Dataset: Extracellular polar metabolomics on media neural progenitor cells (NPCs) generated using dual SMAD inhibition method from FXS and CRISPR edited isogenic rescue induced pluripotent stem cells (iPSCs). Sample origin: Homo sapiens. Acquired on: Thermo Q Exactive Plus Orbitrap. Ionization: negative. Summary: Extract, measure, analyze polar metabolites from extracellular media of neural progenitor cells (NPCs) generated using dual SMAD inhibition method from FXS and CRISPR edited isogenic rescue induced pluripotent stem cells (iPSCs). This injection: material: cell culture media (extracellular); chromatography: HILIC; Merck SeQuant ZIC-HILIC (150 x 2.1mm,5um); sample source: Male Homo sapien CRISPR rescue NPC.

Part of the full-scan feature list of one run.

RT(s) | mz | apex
610 | 231.088 | 5.7e4
611 | 94.992 | 1.9e5
611 | 172.969 | 9.4e4
611 | 141.066 | 6.2e4
611 | 180.033 | 6.0e4
612 | 293.891 | 4.2e5
612 | 427.061 | 1.5e5
612 | 132.019 | 8.7e4
614 | 172.965 | 1.4e5
614 | 429.056 | 8.7e4
614 | 234.933 | 6.1e4
614 | 152.034 | 5.6e4
615 | 425.081 | 5.5e5
615 | 294.888 | 2.7e5
616 | 447.063 | 8.0e4
617 | 366.053 | 7.1e4
618 | 93.033 | 5.5e5
618 | 116.070 | 3.9e5
618 | 172.969 | 9.5e4
618 | 212.057 | 7.1e4
618 | 169.051 | 7.0e4
618 | 150.041 | 6.6e4
618 | 100.003 | 6.0e4
618 | 96.044 | 5.8e4
620 | 101.023 | 7.1e5
620 | 134.071 | 9.0e4
620 | 120.995 | 8.0e4
620 | 94.970 | 7.4e4
620 | 132.019 | 7.3e4
620 | 462.115 | 7.1e4
620 | 205.072 | 6.2e4
620 | 117.055 | 5.4e4
621 | 94.003 | 1.4e5
621 | 200.968 | 8.8e4
621 | 152.970 | 6.1e4
621 | 212.937 | 5.9e4
621 | 153.055 | 5.7e4
622 | 80.964 | 6.3e5
622 | 172.949 | 1.3e5
622 | 100.984 | 1.2e5
622 | 92.974 | 6.6e4
622 | 133.991 | 5.8e4
622 | 150.937 | 5.5e4
624 | 136.006 | 2.6e5
624 | 190.062 | 6.5e4
625 | 232.936 | 5.5e4
627 | 103.998 | 7.0e4
627 | 156.954 | 6.0e4
628 | 168.980 | 8.0e4
628 | 185.154 | 6.9e4
631 | 135.030 | 1.7e5
631 | 200.093 | 1.4e5
631 | 183.067 | 1.4e5
631 | 94.003 | 1.0e5
631 | 176.082 | 8.7e4
631 | 169.051 | 8.2e4
631 | 162.959 | 7.9e4
631 | 143.070 | 7.4e4
631 | 212.057 | 6.2e4
631 | 172.051 | 6.2e4
631 | 150.055 | 5.8e4
631 | 154.953 | 5.8e4
633 | 117.018 | 6.2e5
633 | 133.051 | 4.8e5
633 | 172.969 | 1.2e5
633 | 132.019 | 9.8e4
633 | 191.093 | 8.9e4
633 | 162.077 | 8.9e4
633 | 142.040 | 7.8e4
633 | 139.039 | 7.6e4
633 | 118.003 | 7.0e4
634 | 94.976 | 1.9e5
634 | 212.937 | 5.9e4
634 | 156.066 | 5.5e4
635 | 311.902 | 3.0e5
635 | 256.991 | 1.3e5
635 | 371.869 | 1.1e5
635 | 252.930 | 6.5e4
637 | 172.969 | 1.1e5
637 | 118.008 | 6.3e4
637 | 392.863 | 6.0e4
638 | 74.992 | 1.9e5
638 | 364.889 | 1.1e5
638 | 132.029 | 7.2e4
638 | 234.933 | 6.1e4
638 | 170.081 | 6.1e4
638 | 152.970 | 5.7e4
640 | 148.062 | 1.1e5
640 | 328.925 | 1.1e5
641 | 75.007 | 6.2e5
641 | 172.949 | 1.4e5
641 | 177.041 | 8.9e4
641 | 138.055 | 7.3e4
641 | 184.937 | 6.8e4
641 | 137.071 | 6.4e4
643 | 94.992 | 2.4e5
643 | 205.073 | 1.0e5
643 | 95.012 | 8.8e4
643 | 153.055 | 6.4e4
643 | 467.142 | 5.6e4
